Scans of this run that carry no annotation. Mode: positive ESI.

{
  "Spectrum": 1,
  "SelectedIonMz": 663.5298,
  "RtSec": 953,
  "moz": [336.110, 415.340, 481.178, 489.345, 495.226, 496.260, 543.398, 549.288, 550.252, 551.281, 552.269, 607.281, 608.274, 661.289],
  "rel": [166, 114, 89, 121, 334, 162, 184, 263, 80, 1000, 319, 940, 308, 73]
}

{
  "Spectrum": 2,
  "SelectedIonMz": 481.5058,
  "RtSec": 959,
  "moz": [325.229, 355.195, 356.181],
  "rel": [143, 1000, 206]
}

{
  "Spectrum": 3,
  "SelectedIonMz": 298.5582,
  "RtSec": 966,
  "moz": [132.991, 252.792, 253.041, 254.270, 256.147, 268.311, 269.334, 270.147],
  "rel": [290, 56, 255, 222, 294, 659, 124, 1000]
}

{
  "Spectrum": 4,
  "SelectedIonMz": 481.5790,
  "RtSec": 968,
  "moz": [239.193, 261.147, 283.114, 325.152, 355.183, 356.189, 399.220, 434.848, 435.321, 453.257, 462.276, 463.100, 464.273, 465.280],
  "rel": [114, 110, 516, 134, 1000, 252, 217, 145, 310, 124, 107, 181, 240, 973]
}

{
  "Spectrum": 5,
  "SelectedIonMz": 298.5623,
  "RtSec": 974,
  "moz": [138.147, 194.897, 195.182, 208.053, 218.990, 243.209, 268.225, 270.316, 278.928, 280.116, 281.110, 282.022],
  "rel": [557, 193, 313, 622, 144, 285, 730, 1000, 164, 224, 473, 510]
}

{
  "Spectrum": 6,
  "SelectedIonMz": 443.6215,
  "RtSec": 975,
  "moz": [161.096, 261.040, 311.304, 315.208, 341.063, 382.354, 384.164, 385.267, 387.121, 397.210, 399.319, 425.218, 426.330, 427.268],
  "rel": [334, 554, 515, 274, 329, 277, 343, 1000, 305, 266, 710, 556, 401, 880]
}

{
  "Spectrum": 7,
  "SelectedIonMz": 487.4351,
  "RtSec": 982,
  "moz": [264.118, 305.090, 315.109, 361.395, 417.230, 427.252, 429.282, 441.111, 443.254, 468.244, 469.267, 470.232, 471.333, 485.343],
  "rel": [90, 197, 106, 78, 87, 67, 181, 119, 99, 89, 1000, 351, 173, 229]
}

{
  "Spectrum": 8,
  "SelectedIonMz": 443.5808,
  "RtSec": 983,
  "moz": [261.070, 271.120, 291.224, 306.824, 311.321, 329.138, 385.327, 387.200, 399.109, 400.252, 424.315, 425.257, 427.234, 441.315],
  "rel": [1000, 398, 391, 407, 356, 495, 951, 485, 825, 370, 560, 577, 768, 487]
}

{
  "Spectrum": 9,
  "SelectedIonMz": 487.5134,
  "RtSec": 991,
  "moz": [189.988, 260.992, 264.119, 305.080, 315.116, 429.295, 430.286, 441.220, 443.238, 467.288, 469.216, 470.216, 471.259, 485.369],
  "rel": [81, 62, 59, 219, 118, 195, 82, 175, 94, 92, 1000, 359, 231, 224]
}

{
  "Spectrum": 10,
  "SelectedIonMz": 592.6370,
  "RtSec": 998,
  "moz": [231.277, 232.100, 233.214, 342.173, 343.131, 354.182, 545.462, 564.469, 573.314, 574.362, 575.374, 576.399],
  "rel": [47, 44, 104, 144, 55, 53, 52, 56, 41, 1000, 387, 69]
}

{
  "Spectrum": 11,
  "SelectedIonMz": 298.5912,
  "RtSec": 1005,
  "moz": [252.973, 266.991, 268.219, 270.210, 278.990, 279.856, 281.272],
  "rel": [325, 94, 1000, 207, 146, 102, 105]
}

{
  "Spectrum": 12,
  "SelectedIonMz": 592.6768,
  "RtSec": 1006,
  "moz": [233.207, 307.063, 308.142, 342.116, 388.164, 418.289, 419.218, 564.351, 565.508, 573.304, 574.345, 575.153, 575.383, 590.396],
  "rel": [102, 234, 84, 107, 93, 63, 79, 104, 70, 80, 1000, 119, 391, 148]
}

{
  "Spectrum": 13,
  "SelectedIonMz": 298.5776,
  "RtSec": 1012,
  "moz": [113.070, 126.991, 173.084, 180.053, 198.950, 215.146, 242.083, 254.209, 256.147, 281.022, 282.241],
  "rel": [591, 750, 264, 138, 41, 167, 86, 431, 417, 1000, 637]
}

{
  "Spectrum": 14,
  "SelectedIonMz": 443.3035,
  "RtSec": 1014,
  "moz": [229.049, 261.046, 311.259, 315.158, 325.231, 367.307, 385.265, 386.196, 397.208, 399.198, 423.362, 424.324, 425.214, 427.217],
  "rel": [284, 1000, 281, 286, 369, 311, 722, 404, 302, 422, 460, 435, 339, 337]
}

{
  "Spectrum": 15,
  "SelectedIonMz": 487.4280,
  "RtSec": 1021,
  "moz": [175.068, 247.049, 264.071, 305.086, 429.296, 441.211, 442.300, 443.277, 467.252, 468.394, 469.178, 470.214, 471.224, 485.344],
  "rel": [76, 94, 124, 324, 332, 99, 94, 68, 68, 95, 1000, 463, 135, 209]
}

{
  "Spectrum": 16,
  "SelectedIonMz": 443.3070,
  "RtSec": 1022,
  "moz": [261.046, 271.103, 278.243, 283.316, 311.251, 373.175, 385.245, 397.276, 399.233, 424.307, 425.185, 426.197, 427.282, 441.399],
  "rel": [537, 298, 266, 197, 292, 308, 1000, 223, 298, 260, 237, 199, 328, 256]
}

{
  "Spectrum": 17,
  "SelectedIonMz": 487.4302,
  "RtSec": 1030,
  "moz": [264.092, 305.050, 367.132, 377.217, 425.267, 426.479, 429.291, 430.215, 441.219, 467.280, 468.429, 469.221, 470.281, 485.322],
  "rel": [132, 263, 75, 88, 72, 73, 309, 67, 115, 83, 81, 1000, 418, 242]
}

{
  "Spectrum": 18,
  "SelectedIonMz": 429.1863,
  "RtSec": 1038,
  "moz": [189.015, 261.044, 283.205, 301.119, 309.279, 310.250, 311.286, 315.081, 324.252, 371.180, 382.243, 387.139, 409.406, 410.250],
  "rel": [56, 60, 68, 109, 281, 91, 1000, 113, 82, 177, 79, 74, 88, 111]
}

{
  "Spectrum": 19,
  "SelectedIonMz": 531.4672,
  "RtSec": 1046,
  "moz": [349.095, 411.199, 431.225, 445.204, 473.315, 474.320, 485.185, 486.302, 487.128, 495.078, 512.168, 513.289, 515.230, 529.341],
  "rel": [865, 271, 246, 241, 493, 289, 257, 224, 313, 235, 266, 287, 708, 1000]
}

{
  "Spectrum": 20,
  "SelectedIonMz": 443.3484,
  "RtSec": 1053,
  "moz": [161.053, 261.105, 306.858, 311.255, 323.318, 357.201, 385.343, 397.309, 399.197, 423.269, 424.322, 425.237, 427.098, 441.359],
  "rel": [442, 879, 373, 1000, 491, 520, 605, 444, 281, 421, 430, 798, 740, 395]
}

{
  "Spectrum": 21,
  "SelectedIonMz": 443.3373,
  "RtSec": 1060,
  "moz": [261.070, 264.023, 306.765, 318.254, 336.306, 384.355, 385.302, 386.258, 387.254, 398.991, 399.384, 424.339, 425.223, 427.131],
  "rel": [921, 421, 1000, 555, 606, 448, 914, 590, 426, 422, 418, 422, 424, 469]
}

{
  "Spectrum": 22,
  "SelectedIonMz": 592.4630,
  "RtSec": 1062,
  "moz": [233.195, 342.240, 354.193, 362.207, 447.269, 522.225, 562.400, 573.298, 573.903, 574.409, 574.932, 575.247, 575.438, 590.391],
  "rel": [75, 82, 88, 170, 179, 83, 101, 187, 77, 1000, 149, 325, 118, 375]
}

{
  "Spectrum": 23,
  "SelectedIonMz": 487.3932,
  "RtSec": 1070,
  "moz": [265.107, 303.060, 305.119, 360.218, 429.230, 445.209, 462.870, 467.316, 469.212, 470.292, 471.239, 475.273, 477.204, 485.558],
  "rel": [59, 92, 115, 58, 85, 79, 72, 89, 1000, 681, 134, 64, 64, 68]
}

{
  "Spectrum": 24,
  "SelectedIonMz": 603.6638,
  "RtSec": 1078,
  "moz": [265.176, 301.087, 323.121, 437.196, 458.002, 515.347, 524.228, 560.764, 581.136, 584.337, 584.901, 585.232, 586.597, 587.336],
  "rel": [1000, 251, 410, 281, 431, 277, 280, 264, 248, 476, 244, 497, 568, 282]
}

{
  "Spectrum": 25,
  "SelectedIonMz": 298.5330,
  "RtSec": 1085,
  "moz": [105.022, 137.084, 145.178, 180.012, 211.952, 212.942, 254.185, 254.772, 256.147, 256.771, 264.099, 266.991, 279.096, 280.057],
  "rel": [422, 140, 192, 420, 141, 432, 135, 122, 171, 134, 286, 172, 689, 1000]
}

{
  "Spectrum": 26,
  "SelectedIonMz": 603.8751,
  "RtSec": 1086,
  "moz": [251.211, 265.197, 512.459, 525.085, 529.231, 552.977, 560.198, 566.147, 567.229, 568.353, 569.266, 585.347, 586.297, 602.207],
  "rel": [576, 776, 518, 690, 554, 557, 525, 500, 983, 639, 576, 997, 1000, 674]
}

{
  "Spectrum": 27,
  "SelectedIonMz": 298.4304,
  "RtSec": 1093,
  "moz": [171.022, 185.834, 191.114, 198.803, 207.147, 208.146, 217.833, 238.897, 242.063, 253.022, 260.959, 280.034, 281.022, 295.741],
  "rel": [265, 310, 343, 424, 356, 405, 422, 713, 611, 375, 268, 1000, 358, 431]
}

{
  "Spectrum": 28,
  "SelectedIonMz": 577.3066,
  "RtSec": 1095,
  "moz": [389.991, 426.440, 456.304, 532.002, 533.214, 534.062, 536.781, 541.093, 544.116, 558.500, 559.076, 559.483, 566.274, 575.379],
  "rel": [255, 277, 354, 432, 369, 264, 286, 254, 217, 514, 371, 547, 227, 1000]
}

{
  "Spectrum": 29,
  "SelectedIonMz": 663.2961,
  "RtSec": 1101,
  "moz": [336.149, 337.087, 495.241, 543.332, 544.315, 549.207, 550.217, 551.236, 552.268, 583.390, 607.340, 608.310, 617.159, 641.449],
  "rel": [182, 51, 114, 1000, 214, 250, 52, 410, 149, 46, 581, 102, 65, 65]
}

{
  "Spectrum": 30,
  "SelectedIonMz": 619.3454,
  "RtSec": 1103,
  "moz": [239.015, 499.309, 500.338, 501.238, 539.302, 573.948],
  "rel": [41, 1000, 164, 46, 178, 49]
}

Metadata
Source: Fungi
MS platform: amaZon X
Preparation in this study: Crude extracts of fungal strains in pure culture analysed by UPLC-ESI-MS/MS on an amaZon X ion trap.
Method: UPLC-ESI-MS/MS, amaZon X
Setting: root endosphere isolate
Material: crude extract of pure fungal culture
Dataset: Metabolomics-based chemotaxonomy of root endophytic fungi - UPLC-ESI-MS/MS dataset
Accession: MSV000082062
